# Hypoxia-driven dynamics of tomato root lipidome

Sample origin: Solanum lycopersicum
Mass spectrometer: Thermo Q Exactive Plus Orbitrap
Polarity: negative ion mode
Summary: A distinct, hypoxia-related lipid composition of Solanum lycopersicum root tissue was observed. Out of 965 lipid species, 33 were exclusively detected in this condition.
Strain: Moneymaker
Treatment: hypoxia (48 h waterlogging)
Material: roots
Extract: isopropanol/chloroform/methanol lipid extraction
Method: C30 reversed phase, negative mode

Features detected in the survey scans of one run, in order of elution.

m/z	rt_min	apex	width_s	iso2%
121.0281	3.90	2.7e5	20	-
115.9149	3.90	9.1e4	5	-
115.9594	3.90	8.3e4	16	-
117.9349	3.91	5.3e5	13	-
100.9245	3.91	3.6e5	10	-
144.9163	3.91	9.6e4	15	-
144.9174	3.91	8.7e4	7	-
144.8652	3.91	7.9e4	13	-
193.9306	3.91	7.7e4	47	-
163.8963	3.91	6.5e4	46	-
144.9282	3.95	8.4e4	15	-
115.9152	3.96	8.1e4	11	-
115.9606	3.97	7.0e4	3	-
131.9143	3.97	2.9e5	2	-
737.3969	4.00	1.2e5	13	-
327.1270	4.07	7.6e4	10	-
100.9245	4.08	3.5e5	2	-
131.9144	4.08	3.4e5	19	-
101.9400	4.08	2.0e5	2	-
372.1246	4.08	1.9e5	10	-
115.9153	4.08	8.2e4	10	-
146.9223	4.11	1.8e5	13	-
115.9598	4.11	8.6e4	10	-
115.9153	4.11	8.4e4	11	-
144.9788	4.11	8.3e4	10	-
144.9162	4.12	8.4e4	12	-
144.9279	4.16	8.7e4	14	-
113.0230	4.17	8.2e4	4	-
144.9166	4.18	8.5e4	15	-
115.9602	4.22	8.1e4	3	-
144.9794	4.22	7.3e4	3	-
113.9249	4.23	5.8e5	9	-
115.9153	4.25	7.9e4	14	-
115.9593	4.26	8.4e4	7	-
144.9781	4.26	7.9e4	7	-
568.3619	4.30	8.6e4	12	-
115.8785	4.32	7.8e4	9	-
131.9143	4.33	2.8e5	3	-
144.9163	4.33	8.1e4	8	-
115.9153	4.35	7.8e4	11	-
115.8796	4.36	8.3e4	4	-
117.9177	4.39	3.7e5	32	-
173.9252	4.39	3.5e5	36	-
100.9245	4.39	3.4e5	12	-
130.9277	4.39	2.3e5	49	-
115.9154	4.39	8.0e4	9	-
193.9305	4.39	7.0e4	9	-
146.9223	4.44	1.5e5	12	-
100.9245	4.45	3.4e5	4	-
144.8671	4.45	7.0e4	7	-
144.9165	4.46	9.2e4	14	-
115.9152	4.46	8.3e4	7	-
115.9601	4.47	8.5e4	10	-
144.9793	4.47	7.9e4	10	-
101.9400	4.47	2.4e5	64	-
480.3095	4.51	8.6e4	13	-
144.9779	4.51	6.7e4	3	-
100.9245	4.52	3.6e5	2	-
115.9153	4.53	7.3e4	9	-
115.8796	4.56	8.6e4	5	-
144.8666	4.56	8.0e4	4	-
117.9177	4.58	4.0e5	6	-
117.9238	4.58	1.4e5	34	-
133.9223	4.59	5.5e5	3	-
144.9269	4.61	9.4e4	16	-
131.9143	4.61	3.8e5	19	-
115.9150	4.61	9.9e4	10	-
115.8784	4.61	9.5e4	6	-
144.9161	4.61	9.3e4	11	-
144.8650	4.61	8.5e4	7	-
112.9448	4.61	6.7e4	6	-
100.9245	4.62	4.2e5	4	-
144.9282	4.62	9.3e4	29	-
193.9306	4.62	6.6e4	15	-
117.9177	4.63	4.2e5	4	-
134.9205	4.63	1.5e5	8	-
112.9801	4.65	6.2e4	3	-
117.9177	4.68	4.0e5	2	-
144.9278	4.68	8.0e4	7	-
113.9875	4.70	2.4e5	47	-
112.9802	4.70	7.8e4	13	-
779.4071	4.73	1.0e5	11	-
144.9170	4.73	8.4e4	14	-
112.9881	4.75	7.3e4	38	-
193.9306	4.75	6.7e4	103	-
133.9225	4.76	5.2e5	4	-
113.0230	4.76	9.9e4	8	-
115.9226	4.76	9.1e4	28	-
144.9281	4.76	8.6e4	7	-
144.8659	4.78	9.4e4	16	-
265.1442	4.78	7.0e4	16	-
102.9304	4.79	1.1e5	8	-
115.8795	4.79	9.9e4	8	-
117.9177	4.82	4.6e5	16	-
260.8990	4.82	9.5e4	55	-
194.0351	4.82	6.8e4	145	-
100.9245	4.82	4.0e5	9	-
130.9277	4.82	2.7e5	32	-
101.9227	4.82	1.2e5	96	-
113.0228	4.82	1.2e5	7	-
115.9592	4.82	1.1e5	4	-
386.1404	4.82	1.1e5	8	-
115.9158	4.82	9.8e4	4	-
115.9151	4.82	9.5e4	11	-
112.9800	4.82	8.7e4	7	-
148.9379	4.82	7.2e4	127	-
158.9805	4.82	7.0e4	20	-
151.9878	4.82	6.2e4	55	-
115.8781	4.83	8.8e4	5	-
114.9885	4.83	8.3e4	40	-
146.9378	4.83	6.3e4	39	-
159.9778	4.85	3.9e5	28	-
158.9091	4.85	6.9e4	11	-
158.9813	4.86	8.0e4	15	-
144.8669	4.86	7.7e4	4	-
428.1870	4.88	6.3e4	11	-
113.9875	4.89	3.6e5	30	-
160.9728	4.89	3.5e5	28	-
112.9801	4.89	1.1e5	10	-
112.9883	4.89	9.4e4	13	-
349.2418	4.89	9.2e4	8	-
226.9780	4.90	4.5e5	26	-
112.9449	4.91	9.9e4	8	-
160.9782	4.92	1.3e5	25	-
112.9459	4.92	9.5e4	12	-
158.9104	4.92	6.3e4	10	-
156.9799	4.95	5.6e5	5	-
133.9223	4.95	4.6e5	5	-
159.0401	4.95	6.1e4	7	-
424.1560	4.96	5.5e5	21	5
379.1583	4.96	2.6e5	10	-
113.0228	4.96	1.1e5	4	-
115.9150	4.96	1.0e5	8	-
115.9602	4.96	8.9e4	7	-
127.0388	4.96	6.1e4	13	-
538.1332	4.97	6.3e4	9	-
144.9174	4.99	7.6e4	8	-
116.9237	4.99	6.1e4	17	-
112.9804	5.00	6.5e4	6	-
144.9166	5.00	9.6e4	16	-
146.9223	5.01	1.5e5	8	-
144.9283	5.03	9.2e4	36	-
115.9154	5.03	8.2e4	9	-
113.0236	5.07	7.1e4	8	-
121.0281	5.08	2.8e5	71	-
131.0337	5.08	1.2e5	484	-
115.9603	5.08	8.4e4	6	-
144.9795	5.08	8.0e4	13	-
144.9171	5.08	7.6e4	7	-
131.0700	5.08	6.5e4	191	-
293.8698	5.09	1.1e5	12	-
115.9152	5.09	9.2e4	9	-
115.8796	5.09	9.0e4	6	-
144.8668	5.09	8.3e4	8	-
112.9460	5.09	7.0e4	8	-
128.0339	5.09	6.7e4	18	-
112.9800	5.15	7.6e4	10	-
133.9223	5.17	5.3e5	11	-
117.9177	5.17	4.4e5	17	-
131.9144	5.17	3.5e5	40	-
114.9327	5.17	3.5e5	66	-
117.9238	5.17	1.4e5	108	-
112.9884	5.17	7.2e4	38	-
265.1443	5.17	1.0e5	10	-
115.8785	5.17	8.7e4	3	-
144.8651	5.17	7.8e4	4	-
133.9223	5.19	5.4e5	31	-
130.9277	5.19	2.3e5	68	-
115.9152	5.20	1.1e5	14	-
144.9161	5.20	9.7e4	24	-
115.9593	5.20	9.5e4	2	-
144.9781	5.20	9.3e4	2	-
101.9400	5.21	2.0e5	16	-
113.0232	5.21	9.3e4	3	-
100.9245	5.22	3.5e5	16	-
116.9237	5.22	6.7e4	4	-
113.9249	5.26	5.7e5	4	-
257.9085	5.26	3.1e5	54	-
417.8758	5.26	2.1e5	70	-
144.9175	5.26	6.5e4	4	-
115.9592	5.29	8.7e4	17	-
113.0230	5.29	8.2e4	4	-
144.8665	5.36	7.3e4	14	-
115.9152	5.37	8.3e4	11	-
115.9607	5.38	6.8e4	4	-
144.9800	5.38	6.2e4	5	-
115.8794	5.41	7.6e4	8	-
213.9180	5.42	9.1e4	55	-
118.9243	5.44	4.8e5	2	-
113.9249	5.45	5.5e5	12	-
418.8762	5.45	9.6e4	59	-
244.8485	5.45	9.5e4	56	-
371.8858	5.47	7.5e4	41	-
131.9144	5.55	2.9e5	14	-
146.9223	5.55	1.4e5	19	-
115.9154	5.55	8.7e4	15	-
144.9175	5.55	8.2e4	12	-
131.9144	5.61	2.9e5	3	-
144.9163	5.61	8.6e4	21	-
100.9245	5.61	3.3e5	9	-
